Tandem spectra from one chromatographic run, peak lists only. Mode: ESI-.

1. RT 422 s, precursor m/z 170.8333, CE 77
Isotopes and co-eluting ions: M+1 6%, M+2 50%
127.0767:100|170.8333:96

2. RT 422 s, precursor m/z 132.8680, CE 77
71.8881:3|73.9142:3|83.9265:3|132.8680:100

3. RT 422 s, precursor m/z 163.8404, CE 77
64.6088:20|124.4165:21|163.8401:100

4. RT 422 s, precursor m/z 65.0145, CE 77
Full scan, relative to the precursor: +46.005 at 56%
44.9096:6|65.0145:100

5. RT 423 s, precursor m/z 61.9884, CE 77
45.9935:7|61.9884:100

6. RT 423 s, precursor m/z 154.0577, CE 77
44.7129:5|47.9995:100|76.2759:4

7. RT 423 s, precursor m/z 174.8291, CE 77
43.6331:10|47.6410:7|89.8649:8|91.4397:8|111.4282:8
112.7626:7|124.3209:8|174.8283:100

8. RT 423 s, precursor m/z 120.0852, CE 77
61.9885:100|120.0854:80

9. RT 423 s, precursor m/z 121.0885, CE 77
121.0301:1|121.0887:100|121.1251:1

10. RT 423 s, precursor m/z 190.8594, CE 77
61.8003:23|94.3324:18|95.3414:20|144.8660:100|149.0125:25

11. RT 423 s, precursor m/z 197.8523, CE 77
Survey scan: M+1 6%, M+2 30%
47.0335:7|47.9772:8|53.7878:7|60.3794:7|61.9884:100
115.1815:8|144.7822:6

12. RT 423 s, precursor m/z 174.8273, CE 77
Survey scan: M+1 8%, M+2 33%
40.2182:7|46.4042:7|68.5910:7|148.8625:7|156.0519:7
164.5688:7|174.8289:100

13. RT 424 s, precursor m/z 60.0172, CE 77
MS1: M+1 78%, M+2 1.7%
60.0173:100

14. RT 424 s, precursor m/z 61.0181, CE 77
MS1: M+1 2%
61.0181:100

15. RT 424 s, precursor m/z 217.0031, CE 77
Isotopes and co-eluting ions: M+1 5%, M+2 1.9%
59.0139:100|174.9926:28|217.0045:7

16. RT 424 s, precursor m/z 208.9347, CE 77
72.1190:100|74.3953:88|102.0285:88|108.5879:96

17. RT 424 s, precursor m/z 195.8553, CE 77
56.2831:7|61.9884:100|70.5556:6|89.2051:5|114.0566:10
116.0495:5|139.2026:6

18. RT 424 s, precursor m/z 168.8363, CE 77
69.0036:2|81.0637:2|151.8991:2|168.8364:100

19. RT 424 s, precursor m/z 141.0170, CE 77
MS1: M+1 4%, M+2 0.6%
59.0139:100

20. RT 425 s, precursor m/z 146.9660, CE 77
45.9935:5|61.9884:100

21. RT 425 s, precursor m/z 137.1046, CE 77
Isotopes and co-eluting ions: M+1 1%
45.0653:2|89.0758:3|94.9803:2|99.9257:4|137.1047:100

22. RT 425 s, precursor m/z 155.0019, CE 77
47.1629:96|64.0525:91|71.9278:100|79.0267:88|101.3611:93

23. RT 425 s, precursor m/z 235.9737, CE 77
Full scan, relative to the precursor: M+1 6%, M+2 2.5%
56.6363:7|58.3019:8|59.0139:100|147.8888:6|204.7590:7

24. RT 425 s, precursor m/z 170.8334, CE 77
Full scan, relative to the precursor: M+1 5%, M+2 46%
65.9461:1|127.0764:2|170.8334:100

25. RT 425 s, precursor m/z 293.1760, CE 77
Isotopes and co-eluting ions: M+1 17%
71.0139:10|165.8244:6|192.1160:8|194.8425:6|220.1474:64
221.1547:100|236.1052:61

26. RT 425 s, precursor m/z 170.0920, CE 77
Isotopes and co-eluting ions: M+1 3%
43.0067:18|72.0093:36|153.0654:100|170.0922:38

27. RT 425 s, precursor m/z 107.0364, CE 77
50.8760:100|86.8854:94

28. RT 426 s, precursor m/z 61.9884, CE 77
45.9935:7|61.9884:100

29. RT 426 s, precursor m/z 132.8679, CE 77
71.8792:2|71.8927:2|132.8680:100

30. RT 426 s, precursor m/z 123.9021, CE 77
43.9251:8|51.5798:8|53.6139:9|84.5586:8|123.9022:100

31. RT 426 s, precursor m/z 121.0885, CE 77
121.0297:2|121.0886:100|121.1118:1|121.1253:1

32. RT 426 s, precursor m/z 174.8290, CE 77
50.5306:3|59.0142:5|68.2868:4|71.3203:4|76.7201:4
77.0438:4|84.5710:4|91.1977:3|112.5672:5|151.2120:4
152.5595:4|174.8286:100

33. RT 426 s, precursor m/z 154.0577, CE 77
47.9995:100|52.1381:5|55.3983:5|73.4489:5|76.1982:5
84.2170:5|134.2099:5

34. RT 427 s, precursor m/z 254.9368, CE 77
60.8929:21|83.9910:22|119.0729:100|123.9834:22

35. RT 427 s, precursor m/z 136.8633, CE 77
43.9437:6|136.8628:100

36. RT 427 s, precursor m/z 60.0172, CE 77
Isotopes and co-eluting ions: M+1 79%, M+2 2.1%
60.0173:100

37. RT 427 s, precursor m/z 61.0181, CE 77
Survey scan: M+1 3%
61.0181:100

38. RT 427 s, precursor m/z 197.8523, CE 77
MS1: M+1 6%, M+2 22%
61.9884:100

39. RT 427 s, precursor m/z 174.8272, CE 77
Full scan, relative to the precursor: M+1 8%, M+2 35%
59.0139:6|95.1130:4|117.9329:4|174.8288:100

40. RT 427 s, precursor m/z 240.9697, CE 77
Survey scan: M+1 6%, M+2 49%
59.0139:100|111.8809:14|148.1176:13

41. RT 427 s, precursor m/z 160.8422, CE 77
49.3098:28|72.9085:27|73.6313:33|135.9660:33|160.8432:100

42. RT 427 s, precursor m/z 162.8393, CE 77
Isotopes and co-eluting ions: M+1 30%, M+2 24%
47.8787:28|48.4310:34|52.0767:26|52.8223:28|60.6426:30
154.2839:29|154.7454:25|162.8399:100

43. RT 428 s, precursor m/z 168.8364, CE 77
52.2123:1|97.3001:1|125.6816:1|143.2448:1|168.8365:100

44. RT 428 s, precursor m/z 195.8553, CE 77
45.9935:4|61.9884:100|114.0561:21

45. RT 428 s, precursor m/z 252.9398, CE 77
61.0422:25|119.0734:100|216.9632:63

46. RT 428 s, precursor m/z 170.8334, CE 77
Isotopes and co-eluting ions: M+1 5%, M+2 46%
51.9744:1|59.0393:1|73.0801:1|76.0426:1|127.0766:2
170.8335:100

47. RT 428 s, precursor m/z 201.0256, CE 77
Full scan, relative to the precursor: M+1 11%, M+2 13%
59.0139:100|119.0730:9|157.0364:6|201.0252:4

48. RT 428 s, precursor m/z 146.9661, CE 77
45.9936:5|61.9884:100

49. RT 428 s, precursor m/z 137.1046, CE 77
99.9261:4|106.8994:3|137.1048:100

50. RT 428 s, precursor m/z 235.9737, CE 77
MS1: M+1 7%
51.0638:6|59.0139:100|61.5130:6|93.9819:7|135.3218:6
165.4279:6

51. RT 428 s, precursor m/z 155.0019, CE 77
56.8369:86|59.2325:100|64.2338:89|71.5719:88|84.0341:91
126.5571:91|151.8995:88

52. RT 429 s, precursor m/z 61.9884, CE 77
45.9935:6|61.9884:100

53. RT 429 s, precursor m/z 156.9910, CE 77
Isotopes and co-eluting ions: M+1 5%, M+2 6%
59.0139:100

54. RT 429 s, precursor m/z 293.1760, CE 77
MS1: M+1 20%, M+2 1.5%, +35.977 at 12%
192.1160:6|220.1472:60|221.1548:100|236.1056:61|293.1777:5

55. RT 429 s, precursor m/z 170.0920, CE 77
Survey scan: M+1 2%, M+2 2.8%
72.0092:49|94.0784:18|153.0657:100|170.0923:51

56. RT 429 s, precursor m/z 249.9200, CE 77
95.6081:24|97.2092:25|107.6313:21|114.0564:100|184.7363:23
211.9674:35

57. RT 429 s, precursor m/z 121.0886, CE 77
79.0779:1|121.0887:100

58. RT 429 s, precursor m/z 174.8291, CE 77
47.3214:3|48.2434:3|75.9436:3|108.8766:3|114.3901:4
174.8286:100

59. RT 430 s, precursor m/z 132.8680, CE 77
65.0390:2|66.0156:2|112.0976:2|132.8681:100

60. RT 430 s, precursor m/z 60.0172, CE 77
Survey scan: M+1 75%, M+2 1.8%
60.0173:100

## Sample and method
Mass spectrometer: Thermo Orbitrap Exploris 240
Run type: pooled QC
This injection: material: Bacterial cells
Study: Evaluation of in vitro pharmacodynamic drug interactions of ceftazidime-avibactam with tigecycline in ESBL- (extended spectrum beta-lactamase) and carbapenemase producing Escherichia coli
